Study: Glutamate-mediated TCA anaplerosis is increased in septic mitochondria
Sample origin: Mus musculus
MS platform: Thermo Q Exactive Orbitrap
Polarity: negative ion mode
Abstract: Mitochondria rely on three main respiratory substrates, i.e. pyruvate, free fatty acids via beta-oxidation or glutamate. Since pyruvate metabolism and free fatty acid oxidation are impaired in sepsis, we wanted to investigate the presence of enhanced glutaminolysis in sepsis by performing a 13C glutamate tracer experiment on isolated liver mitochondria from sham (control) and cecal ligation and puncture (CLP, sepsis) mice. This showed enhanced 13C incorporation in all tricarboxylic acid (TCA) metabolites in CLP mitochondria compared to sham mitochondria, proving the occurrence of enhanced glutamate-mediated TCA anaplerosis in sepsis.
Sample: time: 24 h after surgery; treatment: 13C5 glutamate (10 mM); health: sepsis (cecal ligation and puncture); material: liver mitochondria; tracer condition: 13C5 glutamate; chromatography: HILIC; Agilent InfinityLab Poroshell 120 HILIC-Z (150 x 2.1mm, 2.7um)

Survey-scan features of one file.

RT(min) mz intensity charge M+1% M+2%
14.20 115.004 9.5e5 1 7 -
14.20 131.035 5.8e5 - - -
14.20 136.025 4.7e5 1 8 -
14.20 119.035 2.5e5 - - -
14.21 169.049 5.3e5 - - -
14.22 151.063 2.8e5 - - -
14.24 129.020 5.1e6 1 5 -
14.24 85.030 1.9e6 1 4 -
14.26 330.205 2.9e5 1 21 -
14.28 96.960 4.5e6 - - -
14.28 152.047 3.7e6 - - -
14.30 134.037 7.9e5 - - -
14.30 174.029 3.3e5 - - -
14.30 119.035 3.0e5 - - -
14.30 94.981 2.8e5 - - -
14.31 279.100 5.2e6 1 14 1
14.31 223.021 1.5e6 - - -
14.31 185.044 8.1e5 - - -
14.31 147.030 7.6e5 - - -
14.31 181.010 5.3e5 - - -
14.32 127.002 8.5e5 - - -
14.33 151.063 2.9e5 - - -
14.34 246.982 3.0e5 - - -
14.35 371.231 3.2e5 - - -
14.36 96.960 4.7e6 - - -
14.36 316.189 4.6e5 1 16 -
14.37 119.035 2.6e5 - - -
14.40 320.163 4.5e5 1 21 -
14.42 139.007 4.0e5 - - -
14.42 161.082 3.9e5 - - -
14.43 119.035 2.9e5 - - -
14.44 293.115 2.9e6 - - -
14.47 330.168 3.8e5 1 16 -
14.50 565.050 1.5e6 1 17 5
14.50 315.097 1.4e6 1 15 -
14.50 587.032 4.1e5 1 17 -
14.50 307.131 2.5e5 1 17 -
14.50 397.101 2.5e5 1 20 -
14.51 164.072 4.2e5 - - -
14.51 275.105 2.2e5 - - -
14.53 261.089 1.3e6 1 13 -
14.53 301.082 1.2e6 1 13 -
14.53 133.052 2.9e5 - - -
14.53 383.085 2.3e5 - - -
14.54 428.253 3.2e5 1 21 -
14.55 346.057 4.6e5 1 13 -
14.55 344.220 3.4e5 - - -
14.56 193.074 2.1e6 1 2 2
14.56 144.067 5.9e5 1 10 -
14.56 133.052 3.6e5 - - -
14.56 102.056 2.2e5 - - -
14.57 302.152 1.1e6 1 18 -
14.57 375.155 7.6e5 1 16 -
14.57 628.058 3.3e5 - - -
14.57 215.056 2.8e5 - - -
14.57 170.046 2.2e5 - - -
14.58 606.076 1.7e6 1 18 5
14.58 315.134 1.0e6 1 16 -
14.58 210.039 9.0e5 1 9 -
14.58 128.036 8.9e5 1 6 -
14.58 318.111 6.4e5 1 16 -
14.59 119.035 2.5e5 - - -
14.62 145.051 8.2e5 1 7 -
14.63 167.033 3.9e5 - - -
14.69 150.031 3.0e6 - - -
14.69 166.997 3.0e5 - - -
14.71 119.035 2.5e5 - - -
14.72 103.040 4.6e6 - - -
14.72 205.074 2.4e6 - - -
14.72 160.080 5.4e5 - - -
14.72 227.056 2.6e5 - - -
14.73 187.063 4.6e5 - - -
14.77 172.014 2.3e6 - - -
14.77 254.017 7.5e5 - - -
14.77 152.036 2.1e5 - - -
14.78 105.038 3.3e6 - - -
14.78 149.028 3.1e5 - - -
14.78 269.981 2.5e5 - - -
14.80 298.132 9.7e5 - - -
14.83 145.015 1.7e6 1 6 -
14.83 166.997 4.2e5 - - -
14.86 101.025 1.5e6 1 4 -
14.86 186.114 4.1e5 - - -
14.86 119.035 3.2e5 - - -
14.87 267.082 3.0e5 1 15 -
14.92 332.126 4.9e5 1 16 -
15.01 343.132 3.1e5 1 13 -
15.01 151.063 2.3e5 - - -
15.02 261.129 4.9e6 - - -
15.02 307.167 4.1e5 - - -
15.04 98.956 6.6e5 - - -
15.05 262.132 5.8e5 1 6 -
15.06 259.095 1.3e6 - - -
15.06 245.079 1.1e6 - - -
15.09 261.129 3.9e6 - - -
15.10 115.004 2.4e5 - - -
15.11 360.179 2.8e5 1 18 -
15.13 259.095 2.5e6 1 11 1
15.13 94.030 1.2e6 - - -
15.13 264.111 4.1e5 - - -
15.13 119.035 2.6e5 - - -
15.16 88.988 7.5e5 - - -
15.16 118.942 4.6e5 - - -
15.17 194.928 3.0e5 - - -
15.17 238.892 2.6e5 - - -
15.19 216.910 1.0e6 - - -
15.19 260.874 3.1e5 - - -
15.19 336.860 2.9e5 - - -
15.20 200.946 1.1e6 - - -
15.20 98.956 9.0e5 - - -
15.20 178.964 5.0e5 - - -
15.20 282.949 3.8e5 - - -
15.20 205.036 2.9e5 - - -
15.21 115.040 7.7e5 - - -
15.22 148.953 1.8e6 - - -
15.22 131.072 1.1e6 1 7 -
15.23 344.220 3.1e5 1 18 -
15.26 148.953 2.5e6 - - -
15.26 382.102 8.0e5 1 16 -
15.26 429.237 2.4e5 1 22 -
15.27 103.040 5.1e6 - - -
15.27 214.182 2.9e6 - - -
15.29 148.953 3.7e6 1 1 4
15.29 121.030 9.8e5 - - -
15.29 113.022 9.6e5 - - -
15.29 151.063 2.4e5 - - -
15.30 119.035 2.7e5 - - -
15.32 366.147 2.5e5 1 25 -
15.33 345.144 8.6e5 1 15 -
15.35 332.126 1.5e6 1 17 -
15.35 354.108 2.4e5 1 21 -
15.35 151.063 2.2e5 - - -
15.37 99.007 3.7e5 - - -
15.39 265.084 1.6e6 1 14 -
15.42 127.015 1.1e6 - - -
15.42 89.025 9.7e5 - - -
15.44 318.111 8.1e5 1 16 -
15.47 148.953 3.2e6 1 1 -
15.49 280.160 1.2e6 - - -
15.49 159.067 3.3e5 - - -
15.51 148.953 4.1e6 1 1 4
15.51 357.090 1.1e6 1 12 5
15.51 678.015 3.4e5 1 20 -
15.53 580.049 8.2e5 1 15 -
15.54 558.067 3.2e6 1 17 4
15.57 103.040 4.9e6 - - -
15.58 379.137 6.4e5 1 13 -
15.61 440.052 5.0e6 1 15 44
15.62 159.103 1.6e6 - - -
15.62 319.098 2.2e5 - - -
15.63 464.032 3.3e5 - - -
15.64 103.040 5.0e6 - - -
15.64 145.087 2.9e6 - - -
15.64 462.034 8.1e5 - - -
15.65 177.041 4.0e5 - - -
15.67 145.087 3.1e6 - - -
15.67 175.098 1.6e6 - - -
15.73 103.040 5.2e6 - - -
15.73 145.087 3.9e6 - - -
15.74 175.098 2.5e6 - - -
15.75 263.014 2.6e5 - - -
15.77 201.026 1.1e6 - - -
15.77 283.030 2.4e5 - - -
15.78 87.045 5.3e6 - - -
15.78 255.086 2.4e5 - - -
15.80 119.035 2.4e5 - - -
15.82 129.093 1.1e6 - - -
15.82 173.082 1.0e6 - - -
15.82 156.895 2.5e5 - - -
15.86 338.131 4.3e5 1 8 -
15.86 159.894 2.5e5 - - -
15.87 333.114 1.4e6 - - -
15.87 162.894 3.7e5 - - -
15.87 160.893 2.7e5 - - -
15.87 151.063 2.2e5 - - -
15.89 314.210 2.3e5 1 17 -
15.91 103.040 4.9e6 - - -
15.95 161.082 3.5e5 - - -
15.95 300.194 2.5e5 1 14 -
15.99 119.035 2.4e5 - - -
16.04 103.040 4.8e6 - - -
16.06 371.231 2.8e5 1 26 -
16.09 328.225 2.5e5 1 19 -
16.10 175.098 3.6e6 1 9 -
16.11 110.976 1.1e6 - - -
16.12 87.045 5.2e6 - - -
16.16 119.035 2.7e5 - - -
16.17 247.040 3.1e5 1 11 -
16.21 103.040 5.3e6 - - -
16.21 101.025 1.1e6 - - -
16.23 261.056 4.4e5 1 10 -
16.24 366.147 2.7e5 1 23 -
16.26 119.035 2.3e5 - - -
16.29 103.040 4.2e6 - - -
16.32 227.091 2.8e6 1 10 1
16.32 73.030 8.7e5 - - -
16.32 309.094 3.4e5 - - -
16.33 103.040 3.7e6 - - -
16.34 119.035 2.9e5 - - -
16.35 146.091 1.3e6 1 8 -
